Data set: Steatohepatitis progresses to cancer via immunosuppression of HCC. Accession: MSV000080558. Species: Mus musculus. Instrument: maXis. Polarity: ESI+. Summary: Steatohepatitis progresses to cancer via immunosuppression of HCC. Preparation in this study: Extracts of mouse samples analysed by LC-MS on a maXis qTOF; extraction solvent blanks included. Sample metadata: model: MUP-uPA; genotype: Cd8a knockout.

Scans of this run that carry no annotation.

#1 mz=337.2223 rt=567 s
337.2253 100, 291.1826 77, 167.0896 57, 207.1230 24, 135.0806 23, 111.0265 19, 292.2273 17, 181.1277 16, 292.1714 14, 155.0437 13, 264.2362 13, 335.2141 13, 102.9367 12, 121.1036 12

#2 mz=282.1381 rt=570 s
252.1296 100, 282.1366 98, 222.1225 50, 243.1278 41, 229.1298 39, 264.1201 31, 242.1238 24, 230.1441 22, 237.2209 22, 208.0993 21, 200.0865 20, 216.1207 18, 219.2167 15, 214.1091 14

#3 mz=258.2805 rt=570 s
258.2830 100, 256.2696 15, 241.1843 11, 119.0842 11, 185.0794 11, 185.2001 10, 175.1143 9, 191.9976 8, 225.1786 8, 237.0653 8, 85.1000 7, 109.0790 7, 211.1038 7

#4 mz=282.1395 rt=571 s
252.1266 100, 222.1162 30, 241.1251 30, 253.1368 26, 207.0984 23, 231.1214 21, 264.1327 21, 265.1465 16, 282.1371 15, 129.0878 14, 81.0701 12, 209.2080 12, 243.1203 12, 244.1256 12

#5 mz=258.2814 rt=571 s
258.2800 100, 195.1723 9, 81.0694 8, 209.0228 8, 182.1384 6, 204.1364 6, 226.8637 6

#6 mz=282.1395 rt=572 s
252.1285 100, 222.1181 53, 282.1396 48, 264.1292 29, 241.1275 26, 81.0685 18, 214.1061 17, 201.0908 15, 206.2096 14, 206.0887 13, 237.2420 13, 159.1307 12, 238.2346 11, 216.1148 11

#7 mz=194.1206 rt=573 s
194.1203 100, 135.0454 11, 192.1260 9, 166.9877 7, 167.0171 6, 178.1140 6, 151.1015 5, 139.0465 5, 149.0146 5

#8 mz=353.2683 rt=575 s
353.2679 100, 351.2652 14, 351.7629 12, 95.0872 11, 184.0747 8, 328.2071 8, 295.1957 8, 350.7621 8, 305.2537 6, 241.1247 5, 264.2742 5, 121.0348 5, 153.0817 5, 296.0917 5

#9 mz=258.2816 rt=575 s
258.2823 100, 239.2414 12, 246.1471 12, 199.0885 12, 126.0349 10, 144.1033 9, 239.0307 9, 182.0958 9, 98.0973 9, 223.1086 8, 85.1060 7, 113.1314 6, 239.1843 6, 150.9881 5

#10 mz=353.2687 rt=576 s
353.2661 100, 350.7620 10, 264.2674 9, 184.0736 9, 350.9400 7, 318.1842 7, 343.2933 7, 344.3043 7, 116.0717 7, 181.1217 7, 351.2857 6, 314.3329 6, 310.1455 6, 151.0465 6

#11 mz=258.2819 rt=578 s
258.2827 100, 159.9805 12, 113.0273 11, 137.9678 9, 229.1472 7, 228.0692 7, 240.2468 7, 131.0054 6, 186.1066 6, 177.1279 6, 161.9783 5, 222.1561 5, 190.0053 4

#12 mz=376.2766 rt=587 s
376.2758 100, 265.2549 66, 357.3035 35, 339.2234 33, 339.2947 30, 247.2428 29, 131.0009 22, 149.0138 17, 112.0281 15, 83.0841 14, 340.2236 14, 121.1013 12, 95.0867 10, 135.1164 10
